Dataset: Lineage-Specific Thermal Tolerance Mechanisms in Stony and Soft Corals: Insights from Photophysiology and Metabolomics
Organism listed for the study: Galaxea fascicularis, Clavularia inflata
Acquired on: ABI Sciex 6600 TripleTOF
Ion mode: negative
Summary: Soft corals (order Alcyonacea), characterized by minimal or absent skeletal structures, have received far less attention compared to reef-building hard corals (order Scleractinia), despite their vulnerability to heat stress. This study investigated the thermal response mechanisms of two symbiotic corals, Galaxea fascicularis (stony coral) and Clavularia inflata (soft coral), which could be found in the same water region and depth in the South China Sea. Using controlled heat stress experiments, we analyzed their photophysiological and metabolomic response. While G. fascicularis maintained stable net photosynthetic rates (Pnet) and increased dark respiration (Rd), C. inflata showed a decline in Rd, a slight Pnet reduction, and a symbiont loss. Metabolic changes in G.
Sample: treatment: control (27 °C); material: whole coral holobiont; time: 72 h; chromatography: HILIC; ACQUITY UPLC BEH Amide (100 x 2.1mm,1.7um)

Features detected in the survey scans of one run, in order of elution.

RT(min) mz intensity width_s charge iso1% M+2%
2.77 469.294 4.1e6 3 1 23 -
2.77 124.991 4.1e6 18 - - -
2.77 335.223 2.0e6 5 1 21 -
2.77 340.115 1.3e6 3 - - -
2.77 710.454 9.4e5 5 - - -
2.77 435.117 8.7e5 20 - - -
2.77 150.861 8.2e5 22 - - -
2.77 803.452 6.7e5 7 - - -
2.77 191.046 5.7e5 5 - - -
2.78 363.983 1.2e6 3 - - -
2.78 660.462 7.9e5 5 - - -
2.78 327.218 6.5e5 11 - - -
2.79 87.009 7.4e6 4 - - -
2.79 148.864 5.6e6 19 - - -
2.79 466.149 1.1e6 5 - - -
2.79 981.497 9.1e5 9 - - -
2.81 243.062 8.9e6 9 1 12 -
2.81 511.075 2.5e6 3 1 33 77
2.81 593.256 2.3e6 3 - - -
2.81 999.507 1.5e6 5 1 55 76
2.81 997.490 1.3e6 5 1 44 -
2.81 86.001 6.2e5 10 - - -
2.82 417.152 4.4e6 3 - - -
2.82 613.230 2.4e6 3 - - -
2.82 371.110 2.3e6 17 - - -
2.82 649.208 1.3e6 3 - - -
2.82 615.228 1.3e6 3 - - -
2.82 651.206 8.8e5 3 - - -
2.82 257.078 8.5e5 3 - - -
2.83 360.095 1.3e6 3 - - -
2.83 128.896 9.9e5 3 - - -
2.83 553.269 9.3e5 3 - - -
2.83 694.668 9.3e5 18 - - -
2.83 647.526 9.3e5 5 - - -
2.83 200.057 6.7e5 17 - - -
2.84 182.050 2.8e6 5 - - -
2.84 283.264 1.0e6 5 - - -
2.84 369.228 7.8e5 15 - - -
2.84 249.028 7.2e5 24 - - -
2.85 673.171 2.0e6 3 1 44 37
2.85 325.202 6.5e5 11 - - -
2.86 194.046 2.8e6 4 - - -
2.86 120.009 1.9e6 5 - - -
2.86 716.177 1.3e6 4 1 44 -
2.86 982.010 7.4e5 16 - - -
2.87 527.254 5.0e6 3 1 33 -
2.87 405.278 4.0e6 19 - - -
2.87 589.363 1.8e6 3 - - -
2.87 270.110 1.7e6 3 - - -
2.87 243.099 1.0e6 3 - - -
2.87 979.349 6.9e5 21 - - -
2.87 254.151 5.7e5 4 - - -
2.87 256.767 5.7e5 10 - - -
2.88 678.415 1.1e7 3 1 41 42
2.88 186.041 9.7e6 23 1 7 -
2.88 628.422 8.0e6 3 1 42 -
2.88 409.311 2.7e6 3 1 43 -
2.88 453.334 2.1e6 3 - - -
2.88 281.162 9.3e5 9 - - -
2.88 500.988 6.2e5 5 - - -
2.88 150.887 5.9e5 5 - - -
2.89 177.041 1.1e7 5 1 7 -
2.89 171.008 6.3e6 4 - - -
2.89 658.172 4.7e6 5 1 51 54
2.89 204.051 4.3e6 5 - - -
2.89 84.009 4.0e6 5 - - -
2.89 213.017 3.7e6 12 - - -
2.89 136.028 2.2e6 4 - - -
2.89 173.005 1.9e6 4 - - -
2.89 722.319 1.6e6 8 - - -
2.89 228.954 1.0e6 4 - - -
2.89 515.303 9.6e5 3 - - -
2.89 521.146 8.0e5 3 - - -
2.89 192.977 7.8e5 3 - - -
2.89 230.951 7.6e5 3 - - -
2.89 288.910 6.8e5 3 - - -
2.91 360.039 3.6e6 3 - - -
2.91 215.014 1.4e6 7 - - -
2.91 219.081 1.1e6 5 - - -
2.91 1050.019 7.5e5 16 - - -
2.91 695.335 6.7e5 19 - - -
2.91 1105.019 6.3e5 9 - - -
2.92 720.301 8.7e5 11 - - -
2.92 130.883 5.9e5 14 - - -
2.93 253.029 4.5e6 3 1 15 -
2.93 542.226 9.3e5 3 - - -
2.93 297.019 8.8e5 3 - - -
2.93 544.223 8.0e5 3 - - -
2.94 486.250 4.9e6 4 1 34 -
2.94 345.130 2.7e6 5 1 19 -
2.94 284.078 9.1e5 9 - - -
2.94 574.181 8.4e5 15 - - -
2.94 238.036 8.2e5 13 - - -
2.94 462.990 8.1e5 19 - - -
2.94 229.083 7.1e5 3 - - -
2.94 123.949 5.9e5 21 - - -
2.94 281.151 5.7e5 5 - - -
2.95 140.976 3.5e6 23 - - -
2.95 85.029 2.9e6 5 - - -
2.95 89.970 1.3e6 22 - - -
2.95 115.004 1.1e6 8 - - -
2.95 836.676 6.8e5 13 3 145 -
2.95 464.986 6.1e5 4 - - -
2.96 129.019 1.1e7 9 1 7 -
2.96 173.009 3.3e6 7 - - -
2.96 424.931 2.5e6 4 - - -
2.96 71.014 2.1e6 6 - - -
2.96 378.943 1.7e6 4 - - -
2.96 376.945 1.7e6 4 - - -
2.96 309.207 1.2e6 3 - - -
2.96 411.179 1.0e6 3 - - -
2.96 147.030 9.6e5 5 - - -
2.96 391.207 8.8e5 3 - - -
2.96 354.986 8.0e5 19 - - -
2.96 181.062 8.0e5 11 - - -
2.96 315.138 6.2e5 4 - - -
2.97 389.210 2.8e6 3 - - -
2.97 359.146 1.1e6 3 - - -
2.97 498.991 9.7e5 14 - - -
2.97 694.002 8.0e5 19 - - -
2.97 365.197 7.1e5 5 - - -
2.97 1078.019 7.0e5 9 2 65 -
2.98 659.158 2.3e6 3 1 44 53
2.98 328.484 8.4e5 19 - - -
2.98 695.999 7.6e5 18 - - -
2.99 195.976 3.1e6 22 - - -
2.99 302.066 1.3e6 8 - - -
2.99 691.299 8.2e5 9 - - -
2.99 838.671 7.0e5 11 - - -
3.00 654.295 2.6e6 4 1 37 54
3.00 283.243 2.5e6 3 - - -
3.00 508.378 1.9e6 4 1 30 -
3.00 657.140 1.7e6 4 1 56 -
3.00 706.237 1.6e6 5 1 36 84
3.00 603.366 1.5e6 3 - - -
3.00 690.259 1.3e6 3 1 45 106
3.00 656.245 1.2e6 4 - - -
3.00 558.370 1.1e6 4 - - -
3.00 390.050 1.0e6 3 - - -
3.00 658.241 9.8e5 3 - - -
3.00 1050.685 8.1e5 11 - - -
3.00 710.232 8.0e5 3 - - -
3.00 499.657 7.6e5 21 - - -
3.00 239.068 6.3e5 5 - - -
3.00 783.007 6.2e5 11 - - -
3.00 640.267 6.2e5 4 - - -
3.02 501.286 9.2e6 4 1 35 -
3.02 602.302 4.1e6 3 1 31 49
3.02 552.310 3.7e6 4 1 40 -
3.02 620.381 3.6e6 3 1 36 -
3.02 138.020 2.6e6 3 - - -
3.02 465.299 2.3e6 12 1 30 -
3.02 165.031 2.0e6 3 - - -
3.02 838.007 1.7e6 9 - - -
3.02 429.297 1.2e6 3 - - -
3.02 542.338 1.1e6 3 - - -
3.02 632.313 9.7e5 3 - - -
3.02 634.310 7.1e5 3 - - -
3.02 577.302 6.8e5 4 - - -
3.03 132.868 3.3e6 13 - - -
3.03 134.865 2.2e6 14 - - -
3.03 197.973 1.9e6 21 - - -
3.03 196.062 1.7e6 11 - - -
3.03 219.081 1.2e6 4 - - -
3.03 198.954 7.3e5 15 - - -
3.03 785.003 7.2e5 10 - - -
3.03 263.044 7.1e5 5 - - -
3.04 72.943 3.1e6 22 - - -
3.04 360.095 1.6e6 4 - - -
3.04 836.009 1.1e6 15 - - -
3.04 1052.016 9.8e5 15 - - -
3.04 552.367 6.9e5 3 - - -
3.05 174.041 1.3e7 3 1 6 -
3.05 70.946 4.1e6 23 - - -
3.05 153.032 1.9e6 4 - - -
3.05 144.970 1.4e6 21 - - -
3.05 130.051 1.4e6 5 - - -
3.05 283.040 1.3e6 3 - - -
3.05 502.375 9.3e5 3 - - -
3.05 839.003 8.7e5 21 - - -
3.05 693.337 7.4e5 12 - - -
3.06 136.863 1.0e6 13 - - -
3.06 123.056 8.5e5 6 - - -
3.06 330.481 8.4e5 11 - - -
3.06 497.660 7.1e5 17 - - -
3.06 356.983 6.7e5 17 - - -
3.06 837.507 6.2e5 14 - - -
3.06 500.322 6.0e5 19 - - -
3.06 464.986 5.7e5 5 - - -
3.07 112.999 7.1e6 14 - - -
3.07 142.973 3.7e6 22 - - -
3.07 251.079 2.6e6 5 - - -
3.07 193.979 2.3e6 23 - - -
3.07 87.973 1.7e6 23 - - -
3.07 978.683 8.5e5 14 - - -
3.08 75.009 1.3e7 17 - - -
3.08 253.029 3.8e6 3 - - -
3.08 331.115 3.7e6 4 - - -
3.08 128.010 2.4e6 9 - - -
3.08 253.047 1.0e6 3 - - -
